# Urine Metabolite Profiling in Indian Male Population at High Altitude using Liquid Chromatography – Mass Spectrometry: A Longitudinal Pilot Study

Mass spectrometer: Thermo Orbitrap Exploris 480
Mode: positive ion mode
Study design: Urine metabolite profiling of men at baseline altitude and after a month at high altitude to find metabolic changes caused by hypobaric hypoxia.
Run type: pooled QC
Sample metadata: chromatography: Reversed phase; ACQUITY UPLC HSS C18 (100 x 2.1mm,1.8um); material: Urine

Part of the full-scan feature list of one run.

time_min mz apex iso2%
1.76 160.108 2.4e6 -
1.77 332.091 5.1e6 -
1.77 493.193 4.7e6 -
1.79 212.103 1.7e7 -
1.79 220.064 9.3e6 -
1.79 230.114 8.5e6 -
1.79 226.370 4.0e6 -
1.80 457.302 2.3e7 -
1.80 157.097 2.2e7 25
1.80 433.230 2.1e7 -
1.80 255.074 1.6e7 8
1.80 455.212 1.4e7 -
1.80 230.152 1.2e7 -
1.80 438.191 1.1e7 -
1.80 330.177 8.2e6 -
1.80 129.102 6.4e6 -
1.80 158.081 5.7e6 -
1.80 115.087 5.4e6 -
1.80 218.116 3.8e6 -
1.80 355.063 2.7e6 -
1.80 548.202 2.4e6 -
1.82 157.061 6.7e6 -
1.82 171.113 6.1e6 -
1.82 440.149 3.8e6 -
1.82 139.087 2.9e6 -
1.82 402.161 2.7e6 -
1.84 154.069 1.7e7 -
1.84 138.091 6.7e6 -
1.84 255.098 5.9e6 -
1.84 160.133 4.7e6 -
1.84 121.065 4.1e6 -
1.84 226.373 2.9e6 -
1.84 169.035 2.6e6 -
1.84 229.169 2.4e6 -
1.85 273.108 1.2e7 -
1.85 136.039 9.7e6 -
1.85 264.090 9.0e6 -
1.85 162.058 4.1e6 -
1.85 229.164 3.8e6 -
1.85 145.032 2.9e6 -
1.85 153.061 2.8e6 -
1.85 184.043 2.6e6 -
1.85 184.097 2.5e6 -
1.85 295.090 2.4e6 -
1.87 242.046 1.3e7 -
1.87 178.053 4.6e6 -
1.87 258.020 4.4e6 -
1.87 306.109 4.4e6 -
1.87 112.039 4.2e6 -
1.87 152.032 3.2e6 -
1.87 169.097 2.7e6 -
1.87 164.038 2.5e6 -
1.87 126.055 2.5e6 -
1.89 121.072 1.3e7 -
1.89 315.178 1.1e7 -
1.89 171.088 6.6e6 -
1.89 137.046 6.5e6 -
1.89 259.075 5.8e6 -
1.89 184.060 5.6e6 -
1.89 154.063 4.3e6 -
1.89 284.099 3.9e6 -
1.89 152.057 3.9e6 -
1.89 269.088 3.6e6 -
1.89 190.144 2.8e6 -
1.89 326.087 2.8e6 -
1.90 174.149 1.2e7 -
1.90 254.089 9.4e6 -
1.90 295.122 7.1e6 -
1.90 140.071 5.0e6 -
1.90 338.013 3.8e6 -
1.90 282.047 2.4e6 -
1.92 233.113 8.2e6 -
1.92 224.128 7.7e6 -
1.92 322.039 7.0e6 -
1.92 199.083 6.9e6 -
1.92 227.139 3.3e6 -
1.92 169.061 3.2e6 -
1.92 105.034 3.2e6 -
1.92 149.023 2.5e6 -
1.93 154.069 2.2e7 -
1.93 301.140 7.3e6 -
1.93 211.108 4.5e6 -
1.93 155.082 4.4e6 -
1.93 153.041 2.6e6 -
1.95 290.135 2.0e7 -
1.95 375.115 1.6e7 -
1.95 188.128 6.1e6 -
1.95 148.039 4.9e6 -
1.95 285.181 4.6e6 -
1.95 348.129 4.6e6 -
1.95 521.130 2.9e6 -
1.97 212.092 1.3e7 -
1.97 271.202 7.7e6 -
1.97 173.092 7.1e6 -
1.97 214.119 2.3e6 -
1.98 217.155 3.8e6 -
1.98 197.092 2.5e6 -
1.98 304.103 2.4e6 -
2.00 254.111 7.0e6 -
2.00 195.065 6.7e6 -
2.00 176.092 5.7e6 -
2.00 166.086 3.8e6 -
2.00 509.228 2.9e6 -
2.00 488.236 2.8e6 -
2.00 153.055 2.8e6 -
2.01 154.050 1.4e7 -
2.01 463.252 4.0e6 -
2.01 420.246 3.7e6 -
2.03 160.076 5.5e6 -
2.03 141.066 4.2e6 -
2.05 115.070 9.3e6 -
2.05 322.107 5.4e6 -
2.05 240.084 4.5e6 -
2.05 161.092 3.7e6 -
2.05 547.155 2.8e6 -
2.06 187.108 1.7e7 -
2.06 160.076 1.6e7 -
2.06 144.066 1.5e7 -
2.06 202.071 9.3e6 -
2.06 170.081 8.5e6 -
2.06 265.085 7.1e6 -
2.06 241.119 6.4e6 -
2.06 218.102 5.9e6 -
2.06 100.076 5.4e6 -
2.06 240.135 4.3e6 -
2.06 361.172 2.7e6 -
2.06 213.087 2.5e6 -
2.06 122.027 2.4e6 -
2.08 183.113 5.3e6 -
2.08 204.087 3.9e6 -
2.08 177.102 3.7e6 -
2.08 180.102 3.6e6 -
2.08 142.086 2.8e6 -
2.10 152.032 3.2e6 -
2.10 169.134 3.0e6 -
2.10 246.153 2.5e6 -
2.11 115.070 9.4e6 -
2.11 180.069 3.6e6 -
2.13 180.088 2.2e7 4
2.13 178.053 5.6e6 -
2.13 198.062 3.9e6 -
2.13 206.102 3.9e6 -
2.13 204.066 3.5e6 -
2.13 394.135 3.0e6 -
2.14 245.150 2.2e7 -
2.14 150.091 6.3e6 -
2.14 221.092 4.2e6 -
2.14 401.124 3.4e6 -
2.14 440.149 3.3e6 -
2.14 508.142 3.0e6 -
2.14 264.090 2.7e6 -
2.14 417.119 2.5e6 -
2.14 270.109 2.4e6 -
2.16 258.020 1.8e7 6
2.16 461.103 1.6e7 9
2.16 151.075 9.4e6 -
2.16 477.068 8.8e6 -
2.16 160.043 5.7e6 -
2.16 387.159 5.2e6 -
2.16 202.053 5.1e6 -
2.16 168.006 4.5e6 -
2.16 252.090 4.5e6 -
2.16 333.123 4.4e6 -
2.16 316.096 3.8e6 -
2.16 168.102 3.6e6 -
2.16 142.032 3.4e6 -
2.16 464.207 3.3e6 -
2.16 215.139 2.7e6 -
2.16 221.064 2.6e6 -
2.16 461.090 2.4e6 -
2.16 493.040 2.4e6 -
2.18 152.071 2.1e7 -
2.18 152.032 2.1e7 -
2.18 139.050 1.9e7 10
2.18 112.039 1.5e7 23
2.18 178.053 9.5e6 -
2.18 184.043 4.5e6 -
2.18 208.100 4.4e6 -
2.18 265.122 3.4e6 -
2.18 218.048 3.0e6 -
2.19 160.097 2.0e7 -
2.19 129.055 8.9e6 -
2.19 509.163 3.6e6 -
2.19 293.075 3.4e6 -
2.21 153.066 1.8e7 -
2.21 153.074 8.5e6 -
2.21 334.113 5.0e6 -
2.21 167.056 4.7e6 -
2.21 248.059 4.0e6 -
2.21 282.145 2.8e6 -
2.21 112.076 2.6e6 -
2.23 146.081 1.3e7 -
2.23 598.188 5.3e6 -
2.23 239.100 3.6e6 -
2.23 495.198 3.1e6 -
2.23 226.370 2.6e6 -
2.24 157.097 4.7e6 -
2.24 454.182 4.7e6 -
2.24 175.108 2.5e6 -
2.26 110.060 1.8e7 -
2.26 351.088 7.6e6 -
2.26 271.202 6.7e6 -
2.26 299.160 3.7e6 -
2.27 366.059 2.1e7 3
2.27 167.056 2.1e7 -
2.27 389.133 7.3e6 -
2.27 678.184 4.1e6 -
2.27 494.152 3.3e6 -
2.27 320.171 2.3e6 -
2.29 373.161 1.5e7 -
2.29 510.147 1.1e7 -
2.29 254.150 1.1e7 -
2.29 672.225 8.6e6 -
2.29 183.051 6.2e6 -
2.29 417.151 3.5e6 -
2.29 337.147 2.9e6 -
2.29 108.044 2.5e6 -
2.31 110.060 2.1e7 -
2.31 166.072 1.2e7 -
2.31 315.165 6.1e6 -
2.31 479.166 4.7e6 -
2.31 486.172 4.3e6 -
2.31 389.155 4.0e6 -
2.31 146.063 2.3e6 -
2.32 677.180 1.3e7 -
2.32 121.072 1.2e7 -
2.32 298.115 4.5e6 -
2.34 199.108 7.8e6 -
2.34 572.245 7.6e6 9
2.34 180.066 5.6e6 -
2.34 693.144 2.5e6 -
2.35 510.209 1.1e7 -
2.35 334.161 2.4e6 -
2.37 193.097 8.7e6 6
2.37 245.096 6.6e6 -
2.37 201.123 3.5e6 -
2.37 141.102 2.4e6 -
2.39 124.076 6.0e6 -
2.39 123.092 4.2e6 -
2.39 223.105 3.6e6 -
2.39 293.113 3.4e6 -
2.39 302.208 3.4e6 -
2.39 159.076 2.8e6 -
2.40 121.072 9.9e6 -
2.40 194.104 9.1e6 7
2.40 198.160 6.4e6 -
2.42 209.092 1.2e7 -
2.42 313.176 1.1e7 -
2.42 410.167 6.1e6 -
2.42 581.257 5.8e6 -
2.42 255.159 3.0e6 -
2.44 536.188 1.4e7 7
2.44 192.066 1.4e7 -
2.44 153.074 6.5e6 -
2.44 190.144 4.0e6 -
2.44 177.102 3.9e6 -
2.47 222.080 1.1e7 -
2.47 146.060 6.3e6 6
2.47 105.037 3.4e6 -
2.47 174.055 2.4e6 -
2.47 173.165 2.4e6 -
2.48 314.171 3.5e6 -
2.48 231.080 2.6e6 -
2.50 336.123 2.9e6 -
2.50 238.108 2.4e6 -
2.52 103.054 5.6e6 -
2.52 382.198 3.6e6 -
2.52 551.170 2.9e6 -
2.53 149.060 1.0e7 -
2.53 131.049 5.1e6 -
2.53 694.245 4.3e6 -
2.53 331.165 4.2e6 -
2.53 182.092 4.1e6 -
2.53 752.233 3.4e6 -
2.53 262.092 3.2e6 -
2.53 180.069 3.0e6 -
2.55 387.159 1.6e7 -
2.55 230.102 2.8e6 -
2.55 159.092 2.7e6 -
2.55 241.118 2.5e6 -
2.56 244.062 9.3e6 -
2.56 733.293 8.4e6 11
2.56 303.071 6.7e6 -
2.56 190.108 6.0e6 -
2.56 267.171 5.8e6 -
2.56 112.039 2.6e6 -
2.56 234.080 2.4e6 -
2.58 297.108 2.1e7 -
2.58 468.187 3.1e6 -
2.60 172.097 6.4e6 -
2.61 167.056 2.1e7 -
2.61 165.066 1.9e7 -
2.61 450.162 3.2e6 -
2.61 154.086 2.4e6 -
2.63 651.226 1.0e7 7
2.63 436.187 4.8e6 -
2.63 389.132 3.8e6 -
2.63 210.076 3.0e6 -
2.65 285.083 1.5e7 -
2.65 301.176 2.4e6 -
2.66 128.046 6.6e6 -
2.66 525.169 4.5e6 -
2.66 261.091 4.1e6 -
2.68 224.067 9.1e6 -
2.68 263.075 3.0e6 -
2.69 316.096 1.0e7 5
2.69 101.079 7.3e6 -
2.71 198.087 8.2e6 13
2.71 102.128 7.5e6 -
2.71 301.140 4.1e6 21
2.71 294.109 2.8e6 -
2.73 171.088 1.5e7 -
2.73 199.083 9.5e6 3
2.73 324.102 5.7e6 -
2.73 249.091 5.1e6 -
2.73 292.103 3.7e6 -
2.74 154.050 6.2e6 -
2.74 330.082 2.8e6 -
2.74 136.039 2.4e6 -
2.76 173.129 6.2e6 -
2.76 181.064 3.7e6 -
2.76 311.127 3.5e6 -
2.76 334.161 2.8e6 -
2.76 328.139 2.7e6 -
2.78 220.064 9.2e6 7
2.79 292.202 3.6e6 -
2.81 300.057 1.2e7 9
2.81 322.039 3.8e6 11
2.81 190.053 3.1e6 -
2.82 199.108 2.0e7 -
2.82 159.065 2.5e6 -
2.84 173.129 1.7e7 -
2.84 277.085 5.8e6 -
2.84 302.160 4.6e6 -
2.84 266.070 4.2e6 -
2.84 114.055 2.8e6 -
2.86 210.076 2.9e6 -
2.87 436.187 3.0e6 -
2.90 338.087 6.9e6 -
2.92 264.090 8.2e6 5
2.92 228.134 7.1e6 -
2.92 200.056 6.4e6 -
2.92 285.083 3.4e6 -
2.92 140.034 3.1e6 -
2.94 170.045 1.7e7 -
2.94 276.144 1.4e7 -
2.94 166.072 7.3e6 -
2.94 272.124 4.0e6 -
2.94 182.045 3.9e6 -
2.94 127.050 3.6e6 -
2.94 148.039 2.9e6 -
2.95 256.118 2.2e7 -
2.95 376.093 8.7e6 -
2.95 288.144 5.8e6 -
2.95 160.097 4.7e6 -
2.95 139.075 3.3e6 -
2.97 254.139 1.4e7 -
2.97 127.039 5.3e6 -
2.97 262.165 3.6e6 -
2.97 316.133 3.5e6 -
2.99 169.097 7.5e6 -
2.99 375.188 3.6e6 -
3.00 558.240 5.7e6 -
3.00 242.114 3.4e6 -
3.02 152.034 1.6e7 -
3.02 124.039 1.6e7 -
3.02 127.075 6.6e6 -
3.02 261.091 6.0e6 -
3.02 192.027 5.0e6 -
3.02 184.108 4.4e6 -
3.02 320.097 3.3e6 -
3.02 149.023 2.6e6 -
3.03 169.097 1.3e7 -
3.03 145.086 3.7e6 -
3.03 270.004 3.5e6 -
3.03 185.079 2.3e6 -
3.05 168.066 1.9e7 -
3.05 325.053 1.0e7 -
3.05 595.222 3.3e6 -
3.05 299.112 2.5e6 -
3.07 127.039 1.7e7 -
3.07 211.108 1.6e7 -
3.07 265.049 4.8e6 -
3.07 158.081 3.4e6 -
3.10 113.060 2.7e6 -
3.10 192.066 2.4e6 -
3.12 209.092 7.8e6 -
3.13 221.092 2.2e7 -
3.13 319.066 1.1e7 -
3.13 169.097 6.4e6 -
3.13 167.056 6.0e6 -
3.13 180.066 5.2e6 -
3.13 143.034 5.1e6 -
3.15 297.108 1.1e7 -
3.16 283.165 1.7e7 -
3.16 267.134 3.7e6 -
3.18 199.108 1.9e7 -
3.18 361.070 6.0e6 -
3.18 178.090 2.9e6 -
3.20 291.101 2.5e6 -
